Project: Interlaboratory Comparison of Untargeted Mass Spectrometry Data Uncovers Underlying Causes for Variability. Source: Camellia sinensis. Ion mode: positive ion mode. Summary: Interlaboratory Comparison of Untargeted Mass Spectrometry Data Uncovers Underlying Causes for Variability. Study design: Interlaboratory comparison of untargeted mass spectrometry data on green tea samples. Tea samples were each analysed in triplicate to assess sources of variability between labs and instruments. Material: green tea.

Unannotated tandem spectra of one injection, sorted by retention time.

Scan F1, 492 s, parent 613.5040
          mz       height
     95.0848            8
    109.1020            7
    121.1010            8
    145.1040            7
    159.1228            8
    161.1318            7
    173.1337            6
    187.1502           13
    227.1674            9
    241.1910           12
    247.2062            7
    259.2063           31
    261.2203           45
    262.2294            8
    315.2330            7
    317.1725            7
    317.2472            8
    333.2413           30
    334.2545            6
    335.2581          100
    336.2665           20
    337.2699           37
    338.2756            6
    375.2924            9
    415.3249            6
    489.3616            7
    491.3750            8
    503.3693           13
    521.4355           19
    522.4317           11
    539.4435           20
    557.4221            7
    595.4707           88
    596.4744           37
    597.4830            8
    599.4957            7

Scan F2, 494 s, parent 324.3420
          mz       height
    284.2946          100

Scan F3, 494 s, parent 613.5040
          mz       height
     81.0703            7
     97.1020            7
    109.1009            8
    123.1178           13
    135.1203           12
    137.1335            7
    161.1326           11
    241.1972           10
    244.2097           10
    259.2053           26
    261.2204           48
    262.2213           10
    279.2320            7
    285.2123           10
    299.2382           12
    317.2461           15
    333.2431           29
    335.2577          100
    336.2594           24
    337.2724           44
    338.2773            8
    383.2458            7
    477.3542           10
    489.3640            9
    503.3668           11
    505.3850            8
    517.3898            9
    521.4293           15
    529.3874            9
    530.4041            6
    531.4067            8
    539.4413           19
    555.4363            8
    595.4738          100
    596.4711           32
    597.4769           12

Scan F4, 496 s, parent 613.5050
          mz       height
     81.0709            7
    123.1180           14
    135.1196            7
    147.0439            7
    159.1183            8
    161.1379            7
    173.1306            7
    189.1606            8
    224.9274           10
    241.1950           13
    243.2131           11
    259.2073           10
    261.2194           46
    263.2403            7
    297.2388            6
    319.2188            6
    323.2619            8
    333.2446           30
    334.2521            6
    335.2588          100
    336.2584           12
    336.2752            9
    337.2762           34
    449.3019            6
    489.3503           14
    513.4006            8
    515.3786            8
    521.4246            9
    521.4528            6
    523.4384            7
    539.4445           25
    543.4071           10
    595.4709           91
    596.4767           34
    597.4752           10
    599.5016           10

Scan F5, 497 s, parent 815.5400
          mz       height
    184.0738          100
    259.2077           13
    261.2205           11
    313.2741           31
    333.2446            7
    335.2619           10
    539.2974            9
    561.2697            9
    573.4976            9
    589.4846           15
    590.4857            6
    591.5019           10
    592.5003            6
    634.5704           13
    635.5808            9
    652.5884           30
    653.5938           10
    654.5945            7
    798.5599            9

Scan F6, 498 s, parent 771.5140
          mz       height
    184.0742          100
    335.2614            4
    754.5428           11
    755.5458            9
    756.5538           43
    757.5662            7

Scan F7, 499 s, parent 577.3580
          mz       height
    133.0870           10
    201.1228            5
    383.2409            7
    405.2251           54
    406.2290           19
    539.3724          100
    540.3727           23

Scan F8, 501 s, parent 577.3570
          mz       height
     71.0858            3
     89.0609            8
    133.0876            3
    201.1698            3
    383.2386            4
    405.2234           40
    406.2343            8
    479.3533            3
    539.3705          100
    540.3738           23

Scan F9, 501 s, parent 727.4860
          mz       height
    184.0757          100

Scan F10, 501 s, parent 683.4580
          mz       height
    184.0729          100

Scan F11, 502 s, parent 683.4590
          mz       height
    184.0729          100

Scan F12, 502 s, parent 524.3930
          mz       height
     86.0954            1
    104.1074           61
    105.1104            4
    133.0840            1
    184.0734          100
    185.0777            7
    186.0769            1
    258.1067            3
    283.2669            1
    341.3056            2
    424.1835            1
    443.1563            1
    506.3591           37
    507.3643            9
    519.3836            3
